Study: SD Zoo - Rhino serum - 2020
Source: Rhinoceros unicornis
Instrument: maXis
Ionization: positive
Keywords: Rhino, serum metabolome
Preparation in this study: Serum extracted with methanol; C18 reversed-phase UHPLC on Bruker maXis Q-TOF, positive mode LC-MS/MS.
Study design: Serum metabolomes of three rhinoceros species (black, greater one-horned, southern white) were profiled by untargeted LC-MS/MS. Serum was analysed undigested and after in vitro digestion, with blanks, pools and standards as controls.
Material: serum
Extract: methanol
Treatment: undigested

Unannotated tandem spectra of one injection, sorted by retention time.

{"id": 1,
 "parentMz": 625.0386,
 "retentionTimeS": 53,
 "mass": [623.0311, 622.0288, 558.0153, 540.0060, 477.9896, 475.9940, 455.9878, 393.9714],
 "intensity": [19, 100, 4, 12, 4, 2, 2, 2]}

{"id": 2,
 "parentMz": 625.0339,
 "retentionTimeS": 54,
 "mass": [623.0311, 622.0282, 558.0177, 540.0062, 477.9890, 475.9932, 455.9883, 393.9715],
 "intensity": [19, 100, 4, 13, 4, 3, 2, 3]}

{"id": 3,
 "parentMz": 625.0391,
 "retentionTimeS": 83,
 "mass": [623.0321, 622.0292, 558.0186, 541.0096, 540.0068, 477.9902, 475.9938, 455.9875, 393.9706],
 "intensity": [21, 100, 4, 2, 13, 4, 3, 2, 3]}

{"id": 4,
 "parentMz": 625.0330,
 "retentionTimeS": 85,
 "mass": [623.0317, 622.0291, 558.0175, 540.0063, 477.9889, 475.9934, 455.9867, 415.9736, 393.9703],
 "intensity": [19, 100, 4, 12, 5, 3, 2, 2, 3]}

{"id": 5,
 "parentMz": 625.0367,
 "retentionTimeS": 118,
 "mass": [623.0317, 622.0286, 558.0165, 540.0068, 477.9889, 475.9942, 393.9705],
 "intensity": [20, 100, 3, 12, 5, 3, 3]}

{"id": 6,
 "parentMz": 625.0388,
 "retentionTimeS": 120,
 "mass": [623.0316, 622.0291, 558.0163, 540.0062, 477.9886, 475.9935, 455.9884, 393.9712],
 "intensity": [19, 100, 4, 13, 5, 3, 2, 3]}

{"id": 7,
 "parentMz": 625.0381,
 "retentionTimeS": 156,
 "mass": [623.0320, 622.0290, 558.0155, 540.0065, 477.9911, 475.9944, 455.9873, 393.9707],
 "intensity": [18, 100, 4, 12, 5, 2, 3, 3]}

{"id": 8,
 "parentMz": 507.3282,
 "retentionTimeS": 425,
 "mass": [507.3274, 461.2749, 368.3227, 367.3182, 339.2221],
 "intensity": [100, 9, 5, 14, 6]}

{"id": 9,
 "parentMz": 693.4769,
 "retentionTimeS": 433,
 "mass": [693.4765, 237.1082, 185.0800, 184.0719, 123.0431, 109.0665],
 "intensity": [100, 2, 2, 4, 4, 2]}

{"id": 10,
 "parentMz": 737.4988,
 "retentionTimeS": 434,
 "mass": [737.5002, 737.3992],
 "intensity": [100, 5]}

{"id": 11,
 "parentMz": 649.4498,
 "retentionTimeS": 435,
 "mass": [649.4506, 339.2232, 307.1576, 137.0577],
 "intensity": [100, 2, 2, 2]}

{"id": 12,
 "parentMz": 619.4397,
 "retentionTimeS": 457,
 "mass": [619.4382, 602.0334, 559.0196, 558.0168, 541.0087, 540.0057, 539.9398, 494.0018, 478.9836, 477.9879, 475.9931, 457.9827, 455.9871, 416.9587, 415.9725, 413.9761, 395.9696, 393.9685, 373.9639, 371.9698, 353.9557, 352.9394, 351.9584, 333.9449, 331.9545, 329.9566, 311.9432, 309.9506, 292.9250, 291.9371, 290.0063, 289.9431, 269.9346, 267.9395, 245.9354, 125.9934],
 "intensity": [27, 3, 4, 32, 8, 100, 4, 3, 6, 37, 16, 5, 20, 3, 18, 12, 6, 17, 5, 2, 6, 3, 11, 5, 8, 4, 4, 2, 3, 3, 3, 6, 3, 3, 3, 3]}

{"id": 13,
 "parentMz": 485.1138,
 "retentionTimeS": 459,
 "mass": [485.1125, 483.2545, 311.1542, 295.1510, 267.1260, 235.1249, 181.0812, 165.0491, 137.0566, 123.0416],
 "intensity": [100, 17, 11, 14, 15, 14, 18, 11, 12, 22]}

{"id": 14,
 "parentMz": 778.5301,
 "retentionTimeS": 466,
 "mass": [760.5139, 437.4152, 436.4148, 418.4019, 406.4039, 307.1491, 295.1516, 282.2834, 265.2723, 264.2686, 252.2745, 172.1673],
 "intensity": [9, 16, 70, 11, 5, 3, 4, 16, 27, 100, 11, 4]}

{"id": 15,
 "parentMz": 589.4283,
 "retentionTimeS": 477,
 "mass": [589.4288, 407.1952, 401.1778, 329.1563, 327.1379, 237.1105, 197.0800, 193.0844, 165.0485, 123.0408],
 "intensity": [100, 1, 1, 1, 1, 1, 1, 1, 1, 1]}

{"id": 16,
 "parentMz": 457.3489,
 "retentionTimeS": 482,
 "mass": [457.3510, 455.3360, 177.0896, 165.0523, 164.9230, 151.0719, 123.0821, 123.0420],
 "intensity": [100, 8, 5, 3, 4, 4, 5, 13]}

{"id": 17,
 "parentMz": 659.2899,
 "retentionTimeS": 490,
 "mass": [659.2866, 656.4078, 582.2468, 311.1458, 297.0999, 285.1409, 271.1149, 267.1225, 223.0975, 198.0854, 181.0864, 123.0419],
 "intensity": [100, 2, 3, 3, 3, 2, 3, 2, 3, 3, 6, 4]}

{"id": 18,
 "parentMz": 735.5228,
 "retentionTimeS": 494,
 "mass": [735.5221, 311.1399, 283.1573, 139.0740, 123.0415],
 "intensity": [100, 4, 4, 5, 7]}

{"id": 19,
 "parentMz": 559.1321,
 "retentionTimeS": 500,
 "mass": [559.1299, 557.3743, 557.2999, 357.0699, 311.1443, 301.2101, 295.1188, 287.0136, 285.0060, 283.0428, 271.1196, 253.1354, 237.1066, 223.0954, 223.0659, 221.1113, 195.0619, 179.1024, 177.0888, 165.0505, 137.0555, 125.0207, 123.0400],
 "intensity": [100, 4, 3, 4, 6, 2, 2, 2, 4, 3, 3, 2, 6, 5, 4, 3, 2, 3, 2, 2, 3, 3, 5]}

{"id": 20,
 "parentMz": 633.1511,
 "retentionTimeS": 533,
 "mass": [633.1487, 631.5043, 631.4543, 631.3188, 630.3234, 369.1855, 367.2075, 358.0750, 357.0647, 355.0776, 353.1917, 329.1554, 326.1638, 323.1509, 311.1467, 309.1314, 299.0756, 295.1502, 287.0079, 285.0072, 269.1369, 255.1207, 249.1502, 238.1116, 237.1007, 225.0641, 221.1453, 211.0960, 209.1151, 209.0730, 197.0765, 195.0981, 181.0840, 179.0697, 137.0567, 123.0430],
 "intensity": [100, 2, 3, 3, 2, 2, 2, 2, 5, 2, 2, 3, 2, 2, 2, 2, 2, 3, 3, 3, 3, 3, 2, 2, 2, 2, 2, 4, 2, 2, 4, 2, 4, 2, 2, 5]}

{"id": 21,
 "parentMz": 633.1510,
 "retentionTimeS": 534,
 "mass": [633.1494, 631.5134, 631.4642, 631.3386, 443.2336, 427.2789, 373.1056, 361.0277, 358.0574, 357.0674, 355.0676, 351.1741, 343.1732, 329.1581, 301.0591, 295.1198, 285.1276, 281.0425, 279.1210, 255.1207, 253.1060, 237.1099, 226.0653, 225.0582, 223.0607, 211.0991, 209.0776, 197.0768, 195.0987, 181.0818, 179.0692, 149.0470, 138.0645, 137.0582, 123.0408, 97.0656],
 "intensity": [100, 2, 2, 2, 2, 2, 2, 2, 2, 4, 3, 2, 2, 4, 3, 2, 2, 2, 2, 3, 2, 2, 2, 2, 3, 3, 3, 3, 3, 2, 2, 2, 2, 3, 8, 2]}

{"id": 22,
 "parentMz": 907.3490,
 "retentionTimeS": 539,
 "mass": [907.3491, 886.3649, 515.1963, 471.2200, 279.1212, 267.1229, 197.0796, 123.0430],
 "intensity": [100, 1, 1, 1, 1, 1, 1, 1]}

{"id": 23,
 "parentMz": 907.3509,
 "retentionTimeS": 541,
 "mass": [907.3494, 515.1899],
 "intensity": [100, 1]}

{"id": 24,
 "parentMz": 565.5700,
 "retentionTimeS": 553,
 "mass": [565.5646, 563.3842, 563.3271, 328.3399, 327.3360, 323.1427, 311.3134, 310.3112, 309.3283, 300.3090, 299.3071, 283.2825, 282.2794, 281.2973, 265.1411, 251.1263, 251.0884, 237.1093, 209.0795, 197.0765, 184.8852, 181.0828, 180.0722, 179.0657, 123.0417, 109.1022],
 "intensity": [4, 2, 2, 4, 20, 3, 21, 91, 16, 5, 19, 18, 100, 11, 3, 2, 3, 3, 3, 3, 2, 2, 2, 2, 5, 2]}

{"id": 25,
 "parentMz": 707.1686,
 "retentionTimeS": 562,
 "mass": [707.1689, 705.3676, 439.2123, 423.1963, 407.2015, 401.1744, 381.1913, 379.1717, 369.1947, 367.1784, 361.0296, 357.0645, 356.0713, 355.0615, 351.1790, 301.0647, 295.1507, 286.0129, 285.0092, 283.1161, 265.1366, 255.1212, 251.1269, 237.1101, 235.1268, 223.0979, 223.0637, 209.0799, 195.0956, 181.0822, 175.0311, 139.0726, 137.0571, 123.0431],
 "intensity": [100, 3, 2, 2, 2, 2, 3, 2, 3, 4, 3, 4, 3, 3, 2, 4, 3, 2, 2, 3, 2, 2, 2, 5, 2, 2, 2, 2, 4, 5, 3, 3, 2, 3]}

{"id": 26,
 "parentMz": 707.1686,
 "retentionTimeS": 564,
 "mass": [707.1689, 705.3561, 704.5351, 423.1898, 421.2206, 403.2030, 369.1833, 365.1969, 363.1645, 361.0241, 360.0343, 357.0656, 356.0702, 355.0696, 343.1719, 337.1933, 335.1949, 329.1582, 311.1453, 295.1525, 293.1444, 287.0044, 285.0079, 279.1229, 267.1220, 237.1108, 224.0754, 223.0951, 223.0577, 209.0770, 197.0804, 183.0645, 181.0822, 179.0679, 137.0622, 123.0402],
 "intensity": [100, 1, 1, 1, 1, 1, 2, 1, 1, 2, 1, 3, 3, 2, 2, 1, 1, 2, 1, 2, 2, 1, 1, 1, 2, 2, 1, 2, 1, 3, 1, 1, 1, 2, 2, 2]}

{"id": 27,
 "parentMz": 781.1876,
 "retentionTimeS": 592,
 "mass": [781.1866, 779.4156, 779.3669, 777.6119, 477.2367, 431.0851, 423.2082, 385.1696, 381.1898, 367.1787, 357.0708, 355.0781, 341.1604, 329.1503, 325.1552, 323.1453, 299.0599, 295.1518, 293.1345, 283.1140, 279.1196, 269.1423, 249.1530, 237.1084, 235.1306, 211.0943, 209.0777, 197.0764, 195.0991, 183.0623, 181.0842, 179.0661, 177.0875, 155.0672, 137.0580, 123.0409],
 "intensity": [100, 7, 4, 5, 7, 4, 5, 5, 6, 5, 8, 4, 4, 4, 4, 4, 8, 6, 6, 4, 4, 5, 4, 12, 8, 8, 7, 4, 8, 6, 7, 9, 4, 4, 9, 5]}

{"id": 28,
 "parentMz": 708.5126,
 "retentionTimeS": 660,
 "mass": [706.3813, 705.3746, 664.4597, 663.4548, 609.3981, 608.3934, 607.3914, 552.3389, 551.3306, 496.2675, 495.2680, 439.2012, 369.1852, 351.1771, 339.1434, 329.1588, 311.1465, 309.1267, 307.1500, 295.1518, 277.1415, 267.1194, 249.1122, 237.1084, 235.1286, 226.9537, 209.0800, 197.0790, 195.0999, 193.0811, 181.0859, 179.1080, 158.9646, 153.0531, 137.0574, 123.0415],
 "intensity": [13, 10, 30, 52, 10, 32, 63, 24, 100, 27, 89, 10, 13, 23, 11, 14, 18, 9, 14, 16, 9, 18, 10, 30, 11, 10, 16, 10, 14, 12, 10, 11, 12, 13, 18, 30]}

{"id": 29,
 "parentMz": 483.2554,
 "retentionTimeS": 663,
 "mass": [483.2537, 481.2722, 481.2401, 353.1935, 351.1785, 309.1324, 296.1564, 295.1515, 293.1348, 291.1519, 277.1394, 267.1200, 253.1384, 253.1018, 251.1244, 239.0903, 237.1096, 235.1290, 223.0933, 221.1127, 209.0761, 197.0786, 196.1019, 195.0973, 193.0833, 183.0637, 181.0839, 179.1032, 179.0677, 177.0880, 165.0529, 153.0516, 139.0724, 137.0569, 123.0423, 121.0616],
 "intensity": [33, 25, 17, 16, 12, 10, 14, 46, 16, 12, 26, 15, 15, 15, 20, 10, 100, 26, 16, 12, 34, 17, 10, 29, 25, 13, 51, 10, 29, 34, 12, 15, 18, 43, 84, 12]}

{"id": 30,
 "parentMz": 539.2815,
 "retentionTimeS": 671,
 "mass": [539.2849, 537.3064, 537.2620, 353.1890, 353.1528, 351.1801, 349.2009, 323.1449, 309.1663, 307.1490, 300.3078, 299.3058, 295.1523, 295.1145, 293.1658, 293.1367, 283.2811, 282.2795, 281.2955, 279.1204, 267.1195, 253.1050, 251.1273, 237.1091, 235.1325, 223.0921, 221.1134, 209.0784, 197.0796, 195.0961, 193.0815, 181.0837, 179.1043, 179.0681, 158.9661, 123.0423],
 "intensity": [17, 16, 17, 13, 7, 10, 7, 8, 8, 11, 9, 25, 19, 8, 11, 12, 22, 100, 34, 10, 13, 13, 14, 31, 16, 13, 13, 10, 13, 12, 12, 26, 10, 8, 8, 32]}

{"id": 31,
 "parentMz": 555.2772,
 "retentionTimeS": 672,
 "mass": [555.2841, 553.2970, 552.6389, 425.2102, 369.1737, 367.1722, 351.1729, 325.1706, 323.1455, 311.1442, 309.1686, 309.1312, 295.1522, 283.1186, 277.1385, 267.1195, 255.1198, 253.1086, 251.1230, 251.0934, 237.1090, 235.1315, 223.0934, 211.0988, 209.0772, 197.0783, 195.0980, 193.0832, 181.0807, 180.0710, 179.0706, 177.0884, 165.0539, 158.9649, 137.0574, 123.0418],
 "intensity": [28, 32, 28, 19, 18, 18, 17, 18, 27, 26, 42, 18, 50, 17, 24, 21, 19, 34, 28, 18, 100, 23, 57, 21, 42, 66, 30, 25, 44, 18, 21, 27, 24, 27, 45, 77]}

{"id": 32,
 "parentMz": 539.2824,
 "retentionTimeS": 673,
 "mass": [539.2809, 537.5403, 537.3010, 369.1823, 365.1907, 353.1888, 351.1826, 335.1826, 307.1519, 300.3086, 299.3051, 295.1493, 293.1651, 293.1326, 283.2820, 282.2800, 281.2951, 277.1400, 267.1251, 253.1014, 251.1217, 237.1101, 235.1300, 223.0944, 221.1176, 209.0792, 205.0433, 195.1010, 193.0832, 181.0834, 179.1039, 179.0687, 177.0901, 151.0725, 137.0578, 123.0417],
 "intensity": [7, 3, 7, 2, 2, 5, 3, 2, 4, 7, 25, 7, 3, 5, 20, 100, 18, 4, 3, 2, 3, 9, 6, 3, 4, 5, 3, 5, 6, 10, 4, 5, 4, 3, 6, 9]}

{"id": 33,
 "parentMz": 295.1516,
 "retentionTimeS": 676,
 "mass": [295.1525, 293.1701, 293.1410, 239.1229, 238.1112, 237.1093, 235.1317, 235.0928, 223.0918, 221.1139, 207.1004, 205.0825, 196.1003, 195.1006, 180.0709, 179.0675, 163.0718, 158.9614, 137.0565, 123.0418, 90.9773],
 "intensity": [17, 4, 7, 3, 19, 92, 8, 20, 7, 4, 4, 5, 3, 16, 14, 100, 4, 4, 5, 13, 11]}

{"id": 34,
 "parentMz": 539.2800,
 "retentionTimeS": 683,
 "mass": [539.2862, 537.3049, 537.2672, 351.1790, 309.1654, 309.1346, 300.3051, 299.3059, 296.1545, 295.1499, 293.1734, 283.2822, 282.2784, 281.2953, 281.1375, 265.1032, 253.1080, 251.1253, 237.1078, 235.1322, 235.0928, 223.0948, 221.1152, 219.0991, 211.0897, 209.0789, 197.0782, 195.0994, 193.0836, 181.0830, 179.0662, 177.0876, 163.0746, 158.9621, 137.0577, 123.0413],
 "intensity": [15, 12, 11, 6, 5, 5, 7, 22, 6, 19, 5, 24, 100, 21, 6, 6, 5, 11, 18, 11, 5, 7, 7, 5, 6, 6, 7, 15, 9, 19, 5, 12, 8, 5, 6, 21]}

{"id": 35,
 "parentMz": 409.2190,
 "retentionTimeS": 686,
 "mass": [409.2215, 407.2394, 407.2003, 407.1695, 351.1769, 349.1967, 349.1605, 335.1800, 295.1497, 293.1368, 291.1577, 291.1196, 279.1554, 277.1412, 267.1223, 251.1254, 238.1121, 237.1085, 235.1281, 235.0922, 223.0939, 221.1156, 221.0768, 219.0978, 209.0756, 205.0413, 195.1006, 194.0877, 193.0838, 181.0813, 179.1031, 179.0678, 177.0885, 153.0518, 147.0033, 123.0408],
 "intensity": [43, 21, 18, 12, 41, 31, 23, 13, 30, 15, 20, 9, 14, 12, 13, 14, 11, 100, 11, 12, 58, 15, 9, 11, 20, 19, 30, 9, 18, 23, 24, 66, 15, 11, 10, 34]}

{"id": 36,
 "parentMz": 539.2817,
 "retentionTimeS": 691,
 "mass": [539.2789, 537.3033, 537.2558, 479.2628, 367.2098, 353.1938, 351.1761, 311.1464, 309.1693, 309.1295, 299.3077, 295.1538, 283.2789, 282.2806, 281.2936, 279.1551, 277.1414, 267.1194, 253.1399, 253.1009, 251.1248, 249.1080, 237.1087, 235.1293, 223.0947, 221.1142, 209.0780, 207.0956, 195.0990, 193.0848, 181.0841, 179.0681, 177.0876, 158.9638, 123.0430, 121.0633],
 "intensity": [26, 15, 21, 13, 14, 18, 25, 14, 10, 11, 21, 47, 15, 100, 17, 12, 26, 15, 12, 11, 23, 11, 57, 25, 17, 20, 20, 10, 22, 17, 47, 22, 17, 10, 41, 23]}

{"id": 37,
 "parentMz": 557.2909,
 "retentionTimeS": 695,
 "mass": [557.2917, 555.2835, 425.2166, 367.2054, 365.1911, 353.1912, 325.1568, 311.1859, 311.1466, 309.1686, 297.1283, 295.1501, 293.1383, 279.1565, 255.1183, 253.1398, 253.1050, 251.1275, 239.1224, 237.1090, 235.1272, 226.9502, 223.0944, 221.1173, 211.0950, 209.0806, 197.0775, 195.0979, 193.0820, 181.0837, 179.0667, 163.0724, 158.9647, 137.0568, 123.0419, 121.0607],
 "intensity": [25, 66, 22, 22, 20, 26, 20, 21, 35, 25, 24, 51, 21, 21, 37, 30, 19, 37, 21, 81, 19, 34, 26, 19, 19, 26, 46, 45, 37, 71, 30, 23, 49, 27, 100, 19]}

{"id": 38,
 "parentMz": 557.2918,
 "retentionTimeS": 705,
 "mass": [557.2916, 555.2828, 425.2104, 353.1949, 325.1632, 311.1452, 295.1489, 293.1357, 267.1190, 255.1205, 253.1414, 253.1053, 251.1264, 239.0897, 237.1099, 235.1299, 235.0959, 226.9516, 223.0946, 221.1157, 217.0846, 211.0974, 209.0780, 197.0774, 195.0977, 193.0829, 181.0839, 179.1037, 179.0674, 177.0881, 163.0729, 158.9635, 153.0503, 137.0584, 123.0413, 90.9765],
 "intensity": [28, 39, 17, 39, 24, 45, 35, 22, 21, 21, 22, 19, 48, 18, 71, 36, 19, 34, 23, 18, 16, 21, 24, 60, 69, 42, 100, 25, 26, 20, 23, 45, 21, 49, 92, 28]}

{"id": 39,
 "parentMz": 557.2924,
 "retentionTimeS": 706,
 "mass": [557.2892, 555.3128, 555.2782, 425.2217, 383.2010, 367.1769, 325.1599, 311.1429, 309.1666, 296.1569, 295.1513, 295.1136, 267.1220, 255.1184, 253.1371, 251.1247, 239.1243, 238.1169, 237.1080, 235.1287, 226.9482, 223.0927, 216.9198, 211.0928, 209.0796, 197.0768, 195.0989, 193.0846, 181.0844, 179.1057, 179.0677, 165.0533, 164.0790, 158.9622, 137.0573, 123.0414],
 "intensity": [27, 23, 27, 13, 16, 17, 19, 21, 17, 14, 51, 14, 18, 19, 18, 30, 16, 15, 71, 14, 32, 24, 14, 13, 14, 42, 45, 26, 41, 20, 32, 19, 13, 26, 27, 100]}

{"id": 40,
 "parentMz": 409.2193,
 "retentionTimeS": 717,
 "mass": [409.2204, 407.1975, 353.1921, 351.1818, 349.1945, 349.1581, 337.1953, 335.1782, 323.1870, 321.1657, 295.1543, 293.1335, 291.1555, 279.1576, 277.1420, 255.1264, 251.1255, 237.1091, 235.1299, 235.0944, 223.0950, 221.1118, 219.0975, 209.0778, 205.0851, 195.0989, 193.0835, 183.0602, 181.0846, 179.1046, 179.0666, 177.0886, 164.0785, 147.0053, 137.0570, 123.0411],
 "intensity": [47, 19, 8, 38, 17, 15, 8, 9, 9, 9, 18, 19, 11, 9, 14, 8, 16, 100, 10, 9, 39, 15, 14, 16, 10, 27, 20, 19, 24, 26, 59, 13, 8, 8, 15, 34]}
